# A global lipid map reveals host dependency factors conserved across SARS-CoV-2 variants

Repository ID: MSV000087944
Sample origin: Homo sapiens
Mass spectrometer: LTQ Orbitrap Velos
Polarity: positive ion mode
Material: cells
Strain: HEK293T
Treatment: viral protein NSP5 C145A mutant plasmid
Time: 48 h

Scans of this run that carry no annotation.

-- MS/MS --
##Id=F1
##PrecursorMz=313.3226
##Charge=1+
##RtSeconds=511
313.323 <1000>
268.265 <522>

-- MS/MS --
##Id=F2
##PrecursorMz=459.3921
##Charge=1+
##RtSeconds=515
369.277 <1000>
442.324 <807>
441.344 <358>
159.157 <89>
398.357 <44>
440.483 <41>
368.118 <40>
400.736 <33>
399.377 <29>
371.353 <25>
277.197 <25>
401.422 <20>

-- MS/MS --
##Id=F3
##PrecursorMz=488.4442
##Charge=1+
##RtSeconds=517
369.266 <1000>
470.367 <528>
240.240 <489>
469.405 <304>
230.179 <218>
347.368 <217>
159.090 <124>
471.379 <121>
271.277 <120>
241.306 <106>
368.021 <43>
328.303 <38>
369.887 <32>
443.423 <30>

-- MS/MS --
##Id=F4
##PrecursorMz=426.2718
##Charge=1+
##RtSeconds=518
105.070 <1000>
106.074 <692>
107.077 <105>
303.168 <55>
331.197 <49>
226.132 <46>
330.194 <40>
252.148 <33>
227.136 <29>
302.165 <27>
251.144 <22>
224.118 <22>

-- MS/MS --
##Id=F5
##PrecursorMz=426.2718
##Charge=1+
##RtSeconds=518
303.183 <1000>
302.197 <789>
226.130 <329>
227.139 <199>
301.191 <153>
225.149 <132>
105.048 <110>
331.302 <82>
106.064 <80>
330.236 <72>

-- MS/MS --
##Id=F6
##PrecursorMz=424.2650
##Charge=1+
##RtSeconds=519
301.177 <1000>
225.136 <395>
105.047 <115>
329.207 <88>

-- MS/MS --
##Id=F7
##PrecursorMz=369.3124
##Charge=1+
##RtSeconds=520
280.233 <1000>
159.081 <835>
128.038 <413>
351.350 <54>
254.295 <47>
308.320 <47>
326.360 <46>
311.350 <41>
279.061 <31>
116.077 <21>

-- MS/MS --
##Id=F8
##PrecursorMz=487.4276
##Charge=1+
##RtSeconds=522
230.233 <1000>
271.303 <688>
248.238 <155>
469.444 <144>
217.220 <43>
254.279 <36>
444.412 <35>
143.154 <21>

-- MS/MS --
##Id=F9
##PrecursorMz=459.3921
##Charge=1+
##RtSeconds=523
301.212 <1000>
104.993 <829>
269.268 <734>
159.113 <530>
268.265 <462>
277.193 <415>
270.269 <242>
320.669 <207>
261.763 <204>
142.978 <200>
402.015 <195>
225.280 <195>
365.651 <195>
233.027 <195>

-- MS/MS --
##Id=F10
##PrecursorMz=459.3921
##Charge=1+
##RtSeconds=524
442.339 <1000>
369.275 <512>
441.408 <206>
269.289 <166>
268.263 <117>
301.298 <62>
159.131 <35>
377.262 <33>
401.418 <32>
399.167 <31>
427.378 <30>
398.378 <23>

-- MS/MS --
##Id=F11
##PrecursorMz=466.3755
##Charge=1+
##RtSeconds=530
449.373 <1000>
267.117 <394>
448.413 <288>
116.990 <157>
271.229 <124>
161.060 <70>
315.342 <70>
249.087 <56>
423.290 <37>
447.787 <36>
389.349 <30>
312.385 <24>

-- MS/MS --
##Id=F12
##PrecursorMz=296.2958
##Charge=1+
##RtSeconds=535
277.286 <1000>
278.300 <804>
252.261 <509>
243.305 <440>
279.261 <399>
194.986 <380>
137.147 <285>
180.174 <265>
97.115 <262>
254.185 <261>
250.259 <198>
237.181 <189>
208.924 <169>
258.308 <166>

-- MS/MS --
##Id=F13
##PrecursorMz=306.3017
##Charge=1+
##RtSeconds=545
236.238 <1000>
126.981 <108>
111.990 <95>
164.921 <93>
261.243 <91>
116.917 <90>
104.874 <89>

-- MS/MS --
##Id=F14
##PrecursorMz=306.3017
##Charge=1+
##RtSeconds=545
236.215 <1000>
289.309 <490>
247.066 <84>
259.134 <79>
274.196 <79>
236.843 <78>
224.019 <72>
156.054 <68>
278.078 <61>
244.041 <53>
151.009 <52>
138.128 <48>
220.956 <46>
287.329 <42>

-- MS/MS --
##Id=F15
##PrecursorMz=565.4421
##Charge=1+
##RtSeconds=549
271.276 <1000>
295.174 <589>
240.233 <218>
277.164 <215>
403.334 <175>
135.081 <138>
404.341 <60>
264.184 <41>
277.192 <32>
254.249 <32>
165.038 <30>
164.108 <28>

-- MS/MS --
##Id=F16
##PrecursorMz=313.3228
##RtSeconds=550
313.324 <1000>
268.265 <222>

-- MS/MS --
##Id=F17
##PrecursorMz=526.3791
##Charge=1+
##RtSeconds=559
507.420 <1000>
508.431 <614>
184.041 <374>
185.056 <128>
506.475 <33>
186.072 <29>
509.438 <27>

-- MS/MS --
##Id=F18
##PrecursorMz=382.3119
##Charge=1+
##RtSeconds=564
300.275 <1000>
364.315 <171>
363.345 <122>
159.070 <82>
365.319 <61>
340.325 <27>
133.101 <25>
347.278 <25>
295.296 <24>
301.325 <24>
235.288 <24>
337.256 <23>
173.157 <23>
324.309 <22>

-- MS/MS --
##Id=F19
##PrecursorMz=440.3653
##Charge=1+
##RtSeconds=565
422.422 <1000>
423.375 <760>
382.299 <296>
421.655 <276>
380.412 <146>
405.401 <122>
240.237 <107>
290.296 <96>
398.466 <96>
302.295 <91>
395.903 <79>
431.454 <78>
123.028 <76>
284.254 <68>

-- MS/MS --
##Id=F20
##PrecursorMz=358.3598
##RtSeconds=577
297.299 <1000>
339.359 <580>
268.298 <544>
296.313 <251>
269.265 <236>
145.144 <198>
340.285 <196>
115.142 <189>
130.085 <134>
147.125 <125>
116.088 <105>
240.268 <79>
128.063 <65>
326.247 <54>

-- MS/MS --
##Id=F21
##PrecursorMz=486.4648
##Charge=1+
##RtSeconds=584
102.122 <1000>
385.424 <313>
468.525 <244>
469.410 <135>
427.197 <70>
428.427 <57>
486.463 <44>
441.341 <42>
359.380 <39>
451.319 <37>
360.309 <34>
256.196 <31>
367.440 <31>
339.413 <28>

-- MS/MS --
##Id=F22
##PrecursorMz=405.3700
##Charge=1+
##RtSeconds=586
327.273 <1000>
195.084 <587>
387.467 <326>
133.096 <215>
89.111 <139>
369.334 <137>
361.408 <106>
271.206 <105>
177.167 <102>
211.193 <67>
323.111 <61>
325.341 <60>
374.135 <56>
279.142 <52>

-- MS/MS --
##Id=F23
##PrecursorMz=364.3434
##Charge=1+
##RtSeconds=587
347.307 <1000>
272.315 <140>
290.326 <121>
271.340 <56>
254.293 <44>
347.951 <34>
289.249 <25>

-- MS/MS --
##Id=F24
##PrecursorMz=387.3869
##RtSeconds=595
326.334 <1000>
387.387 <344>
325.331 <230>
324.327 <83>

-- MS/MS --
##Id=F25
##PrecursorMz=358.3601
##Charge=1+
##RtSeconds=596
339.391 <1000>
268.291 <540>
296.331 <292>
115.097 <278>
269.270 <278>
340.392 <224>
130.113 <132>
116.133 <100>
326.292 <85>
145.159 <70>
148.115 <51>
266.332 <44>
341.049 <36>
147.010 <29>

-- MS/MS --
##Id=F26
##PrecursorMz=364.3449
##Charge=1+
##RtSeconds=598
272.327 <1000>
290.256 <836>
346.375 <632>
254.314 <231>
345.391 <192>
253.299 <81>

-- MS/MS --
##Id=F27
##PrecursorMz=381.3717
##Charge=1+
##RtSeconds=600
363.343 <1000>
323.999 <586>
293.170 <582>
206.793 <524>
122.099 <512>
346.234 <511>
213.828 <477>
271.264 <453>
335.374 <453>
167.163 <448>
290.815 <437>
218.980 <428>
122.143 <412>

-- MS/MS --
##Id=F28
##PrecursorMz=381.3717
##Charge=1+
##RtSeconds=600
364.378 <1000>
363.383 <350>
315.358 <43>
321.298 <42>
307.226 <38>
227.178 <35>
337.325 <35>
225.279 <33>
322.378 <33>
165.163 <31>
293.299 <26>
285.329 <22>
320.361 <21>
231.217 <21>

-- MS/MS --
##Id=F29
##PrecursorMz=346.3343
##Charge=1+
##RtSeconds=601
272.326 <1000>
290.351 <139>
135.046 <96>
121.086 <92>
149.109 <58>
136.122 <56>
95.066 <52>
83.090 <45>
99.096 <41>
122.070 <40>
164.171 <33>
82.098 <32>
96.088 <31>
327.383 <28>

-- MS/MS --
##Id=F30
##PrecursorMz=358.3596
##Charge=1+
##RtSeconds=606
268.323 <1000>
115.141 <617>
340.423 <606>
296.278 <325>
269.323 <316>
116.147 <255>
147.152 <231>
130.171 <222>
148.157 <136>
106.114 <136>
313.796 <94>
276.081 <83>
97.093 <80>
221.278 <72>

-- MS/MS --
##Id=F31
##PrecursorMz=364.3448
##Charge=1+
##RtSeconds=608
272.285 <1000>
290.263 <828>
346.389 <726>
271.324 <289>
345.345 <194>
253.270 <120>
289.219 <59>
265.226 <50>
347.395 <45>
248.110 <41>
103.085 <28>
100.125 <25>
150.125 <23>
344.339 <22>

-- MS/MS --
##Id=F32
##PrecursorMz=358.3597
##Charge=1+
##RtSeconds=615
339.382 <1000>
340.323 <334>
358.358 <265>
115.121 <227>
145.184 <200>
130.148 <156>
116.117 <150>
147.026 <58>
341.283 <44>
274.256 <37>
330.285 <37>
129.140 <36>
106.050 <36>
282.164 <31>

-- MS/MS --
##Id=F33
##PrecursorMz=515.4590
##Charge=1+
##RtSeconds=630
268.279 <1000>
230.196 <256>
299.337 <217>
497.471 <76>
248.226 <32>
269.315 <21>

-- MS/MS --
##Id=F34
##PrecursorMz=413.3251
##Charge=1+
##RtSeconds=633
395.177 <1000>
370.351 <931>
308.358 <300>
413.328 <264>
301.174 <247>
331.060 <236>
239.111 <163>
396.374 <142>
346.118 <128>
385.420 <128>
368.304 <116>
253.112 <111>
269.169 <105>
329.180 <103>

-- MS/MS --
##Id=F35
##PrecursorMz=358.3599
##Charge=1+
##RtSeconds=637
130.131 <1000>
268.338 <599>
148.078 <564>
297.338 <405>
340.370 <269>
145.098 <166>
115.137 <143>
341.271 <83>
107.114 <51>
147.139 <50>
116.109 <45>
226.232 <39>

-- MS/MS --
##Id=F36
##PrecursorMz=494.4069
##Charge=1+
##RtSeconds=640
477.416 <1000>
267.113 <537>
117.015 <198>
476.672 <190>
343.278 <170>
299.307 <148>
161.032 <89>
249.135 <64>
475.462 <31>
205.187 <21>

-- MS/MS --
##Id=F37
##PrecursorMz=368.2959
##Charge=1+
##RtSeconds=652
350.367 <1000>
216.277 <280>
351.363 <127>
281.322 <45>
217.246 <39>
327.271 <35>
340.373 <27>
326.319 <27>
286.159 <26>
296.269 <22>
232.286 <21>
333.412 <21>
348.430 <20>

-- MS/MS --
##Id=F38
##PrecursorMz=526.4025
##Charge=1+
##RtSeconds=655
508.453 <1000>
309.236 <188>
509.442 <122>
308.235 <50>

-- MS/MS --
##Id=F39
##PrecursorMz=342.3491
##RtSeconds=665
324.878 <1000>
324.000 <979>
99.019 <875>
305.063 <862>
310.293 <860>
309.211 <836>
213.007 <829>
110.093 <773>

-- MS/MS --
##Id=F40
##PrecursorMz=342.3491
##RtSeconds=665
324.388 <1000>
282.324 <556>
283.343 <500>
281.241 <284>
300.352 <272>
297.360 <252>
226.202 <229>
267.169 <196>
196.013 <171>
286.913 <160>
254.248 <128>
333.849 <112>
221.142 <95>
234.200 <78>

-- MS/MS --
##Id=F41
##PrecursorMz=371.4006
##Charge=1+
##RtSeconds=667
309.257 <1000>
265.236 <510>
283.200 <433>
247.296 <119>
259.200 <61>
354.280 <34>
129.002 <34>
147.057 <21>
171.168 <20>

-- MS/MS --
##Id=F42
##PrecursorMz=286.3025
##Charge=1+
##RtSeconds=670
240.280 <1000>
269.287 <147>
145.145 <77>
227.261 <50>
186.141 <50>
208.256 <44>
226.255 <42>
160.094 <40>
219.058 <26>
230.157 <24>

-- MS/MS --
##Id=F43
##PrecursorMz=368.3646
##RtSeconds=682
324.385 <1000>
350.314 <222>
309.303 <117>
326.968 <51>
182.127 <48>
124.067 <43>
283.116 <33>
322.313 <33>
97.096 <31>
228.190 <31>
144.079 <27>
351.344 <27>
234.116 <26>
161.084 <26>

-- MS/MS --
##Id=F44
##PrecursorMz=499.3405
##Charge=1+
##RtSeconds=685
481.445 <1000>
441.379 <832>
482.434 <398>
355.247 <254>
343.251 <209>
439.073 <204>
417.247 <180>
440.506 <179>
425.409 <170>
337.272 <165>
430.670 <165>
359.275 <164>
309.361 <160>
383.381 <159>

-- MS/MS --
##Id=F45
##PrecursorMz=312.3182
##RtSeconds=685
269.222 <1000>
241.246 <711>
248.272 <667>
268.320 <546>
171.141 <536>
227.280 <519>
185.197 <478>
283.340 <401>
157.102 <397>
156.083 <353>
142.037 <350>
266.329 <323>
255.283 <320>
199.198 <311>

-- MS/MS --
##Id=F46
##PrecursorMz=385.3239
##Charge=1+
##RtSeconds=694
203.075 <1000>
367.276 <842>
185.126 <387>
303.198 <197>
325.368 <161>
343.276 <149>
203.810 <133>
223.217 <133>
115.096 <121>
349.704 <115>
135.126 <115>
269.157 <106>
129.079 <81>
147.118 <79>

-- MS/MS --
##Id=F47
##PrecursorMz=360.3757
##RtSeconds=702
342.303 <1000>
302.989 <389>
300.261 <245>
279.042 <190>
315.207 <165>
302.242 <110>
226.069 <93>
342.945 <90>
276.950 <79>
241.284 <77>
219.256 <68>
278.199 <67>
271.049 <62>
326.391 <62>

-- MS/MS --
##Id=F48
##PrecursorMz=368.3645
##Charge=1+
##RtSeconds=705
200.029 <1000>
350.308 <910>
181.991 <817>
309.320 <556>
351.276 <460>
308.073 <218>
359.266 <189>
217.175 <164>
137.130 <164>
241.200 <154>
287.278 <152>
206.231 <142>
166.204 <140>
207.072 <131>

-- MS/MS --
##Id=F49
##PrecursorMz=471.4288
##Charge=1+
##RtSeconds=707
413.442 <1000>
453.404 <156>
389.004 <121>
241.196 <85>
329.224 <67>
359.253 <51>
454.672 <48>
386.182 <48>
377.214 <45>
128.902 <41>
240.273 <37>
428.342 <34>
435.402 <34>
177.031 <34>

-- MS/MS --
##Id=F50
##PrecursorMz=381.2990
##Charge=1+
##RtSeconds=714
363.319 <1000>
315.252 <599>
362.352 <493>
364.219 <377>
323.098 <319>
299.261 <250>
263.319 <217>
321.116 <212>
109.110 <202>
247.287 <188>
199.179 <182>
250.290 <164>
294.334 <159>
233.202 <153>

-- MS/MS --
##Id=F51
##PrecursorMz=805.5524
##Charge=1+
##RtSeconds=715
414.266 <1000>
413.284 <610>
415.265 <606>
745.496 <29>

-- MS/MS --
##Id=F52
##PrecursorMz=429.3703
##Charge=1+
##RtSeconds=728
341.111 <1000>
411.304 <689>
371.249 <236>
233.201 <195>
383.357 <170>
331.274 <162>
281.226 <155>
324.246 <141>
379.362 <128>
369.317 <117>
397.338 <116>
340.338 <109>
145.032 <108>
289.298 <107>

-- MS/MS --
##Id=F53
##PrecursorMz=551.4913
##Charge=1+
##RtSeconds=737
293.260 <1000>
475.430 <81>
131.086 <60>
239.240 <59>
206.089 <58>
395.300 <55>
201.026 <53>
402.080 <53>
294.242 <52>
144.094 <52>
225.036 <51>
421.111 <50>
290.973 <50>
100.008 <49>

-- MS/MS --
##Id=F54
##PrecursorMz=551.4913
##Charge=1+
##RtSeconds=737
493.464 <1000>
475.445 <222>
533.437 <34>
494.167 <33>

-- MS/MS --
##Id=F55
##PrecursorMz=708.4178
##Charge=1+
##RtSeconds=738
690.545 <1000>
621.573 <879>
648.492 <703>
663.724 <423>
691.486 <296>
184.165 <285>
650.869 <277>
623.411 <241>
675.630 <237>
452.393 <178>
604.456 <157>
455.284 <153>
649.243 <143>
627.175 <132>

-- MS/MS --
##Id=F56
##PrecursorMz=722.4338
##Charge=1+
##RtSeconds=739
705.460 <1000>
704.515 <171>
184.073 <128>
661.496 <63>
664.384 <40>
291.138 <39>
617.454 <38>
366.401 <37>
177.123 <33>
621.396 <33>
365.363 <31>
335.271 <29>
397.188 <27>
441.309 <27>

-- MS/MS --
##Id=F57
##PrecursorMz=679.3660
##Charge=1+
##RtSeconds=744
662.469 <1000>
661.583 <619>
660.653 <70>
621.614 <52>
618.535 <52>
620.807 <49>
323.145 <46>
335.310 <37>
634.823 <35>
647.415 <35>
619.556 <33>
336.313 <31>
515.418 <31>
337.289 <30>

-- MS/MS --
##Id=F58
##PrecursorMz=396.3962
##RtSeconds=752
389.379 <1000>
146.093 <959>
291.999 <619>
133.957 <576>
359.749 <568>
375.819 <556>
350.746 <553>
224.984 <509>
261.833 <491>
258.983 <487>
261.804 <477>

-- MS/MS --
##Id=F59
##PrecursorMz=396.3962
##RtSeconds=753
378.325 <1000>
379.338 <411>
360.340 <308>
338.148 <290>
123.116 <228>
330.352 <201>
314.264 <164>
315.260 <147>
187.223 <143>
337.391 <132>
252.228 <120>
242.105 <119>
225.065 <105>
180.194 <100>

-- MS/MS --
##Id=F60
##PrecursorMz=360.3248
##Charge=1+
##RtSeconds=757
359.373 <1000>
360.374 <143>
360.328 <123>
359.338 <23>
360.271 <13>
359.306 <13>
359.294 <8>
